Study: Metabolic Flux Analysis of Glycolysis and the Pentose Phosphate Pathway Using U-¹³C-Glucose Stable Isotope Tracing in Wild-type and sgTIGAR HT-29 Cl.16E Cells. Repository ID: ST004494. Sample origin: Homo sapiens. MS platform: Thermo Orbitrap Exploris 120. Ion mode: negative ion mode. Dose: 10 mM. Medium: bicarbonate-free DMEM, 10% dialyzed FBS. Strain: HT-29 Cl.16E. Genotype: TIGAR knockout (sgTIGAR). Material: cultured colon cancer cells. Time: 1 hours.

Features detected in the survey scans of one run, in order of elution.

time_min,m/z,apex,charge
0.03,143.9914,3.8e5,-
0.04,186.8975,2.2e5,-
0.04,119.9470,3.8e5,-
0.05,143.9915,3.8e5,-
0.06,232.9754,1.9e6,1
0.06,168.9894,9.0e5,-
0.06,141.8683,6.3e5,-
0.06,226.9316,3.3e5,-
0.06,160.8420,6.9e5,1
0.07,141.8681,5.5e5,-
0.07,189.8580,6.0e5,-
0.07,268.9422,2.6e5,-
0.07,122.8942,1.9e5,-
0.08,141.8682,5.6e5,-
0.08,214.8800,3.9e5,-
0.08,186.8976,3.6e5,-
0.08,164.8361,2.4e5,-
0.08,187.8610,8.7e5,1
0.08,143.8652,4.0e5,-
0.09,168.9894,8.1e5,-
0.09,112.9856,1.9e5,-
0.12,143.9915,3.7e5,-
0.12,112.0517,3.7e5,-
0.14,168.9894,8.3e5,-
0.16,143.9915,3.7e5,-
0.19,119.9470,3.9e5,-
0.21,168.9894,8.2e5,-
0.22,187.8610,2.8e5,-
0.22,160.8424,2.7e5,-
0.24,143.9915,3.9e5,-
0.25,119.9470,4.2e5,-
0.26,168.9894,8.3e5,-
0.27,154.9474,1.9e5,-
0.30,168.9894,8.3e5,-
0.30,119.9470,4.0e5,-
0.32,143.9915,3.8e5,-
0.33,168.9893,8.6e5,-
0.33,112.9856,3.6e5,-
0.33,915.5990,3.0e5,1
0.33,154.9474,2.2e5,-
0.34,625.0615,1.3e6,1
0.34,407.2955,6.6e5,1
0.34,611.0631,6.4e5,1
0.34,822.9327,6.1e5,1
0.34,655.4215,5.3e5,1
0.34,157.1234,3.1e5,-
0.34,425.3062,2.8e5,-
0.34,661.4389,2.8e5,1
0.34,165.0409,2.6e5,-
0.34,988.9174,2.5e5,-
0.34,585.3290,2.2e5,-
0.34,489.2775,1.5e6,1
0.34,623.0647,1.2e6,1
0.34,205.1597,1.1e6,1
0.34,656.9471,1.1e6,-
0.34,443.2475,9.2e5,1
0.34,543.2964,8.1e5,1
0.34,555.2857,6.3e5,-
0.34,242.1762,5.7e5,-
0.34,449.1354,2.8e5,-
0.34,481.2021,2.2e5,-
0.35,347.1288,1.3e6,-
0.35,860.5347,8.1e5,1
0.35,233.1547,7.8e5,-
0.35,417.3222,7.5e5,-
0.35,390.2398,6.4e5,-
0.35,628.0363,5.9e5,-
0.35,420.2504,5.0e5,-
0.35,626.0394,4.8e5,-
0.35,527.0881,4.4e5,-
0.35,91.0221,3.7e5,-
0.35,293.1753,3.4e5,-
0.35,402.1349,2.6e5,-
0.35,862.4451,2.4e5,-
0.35,529.0853,2.4e5,-
0.35,93.5616,2.2e5,-
0.35,297.0472,2.1e5,-
0.35,447.0641,2.0e5,-
0.35,459.2305,1.9e5,-
0.35,160.9355,1.9e5,-
0.35,410.2216,1.9e6,1
0.35,205.1598,1.6e6,1
0.35,250.1449,1.4e6,1
0.35,404.1502,1.3e6,1
0.35,437.2405,1.3e6,1
0.35,116.9286,1.2e6,-
0.35,301.1661,1.1e6,-
0.35,749.4970,6.6e5,-
0.35,865.5022,6.6e5,-
0.35,417.2508,6.2e5,-
0.35,550.2820,5.4e5,-
0.35,558.2601,4.5e5,-
0.35,840.5559,4.3e5,1
0.35,219.1754,4.0e5,-
0.35,468.9702,3.6e5,-
0.35,389.2909,3.5e5,-
0.35,277.1662,2.4e5,-
0.35,381.2472,2.3e5,-
0.35,121.0296,2.3e5,-
0.35,367.2310,2.2e5,-
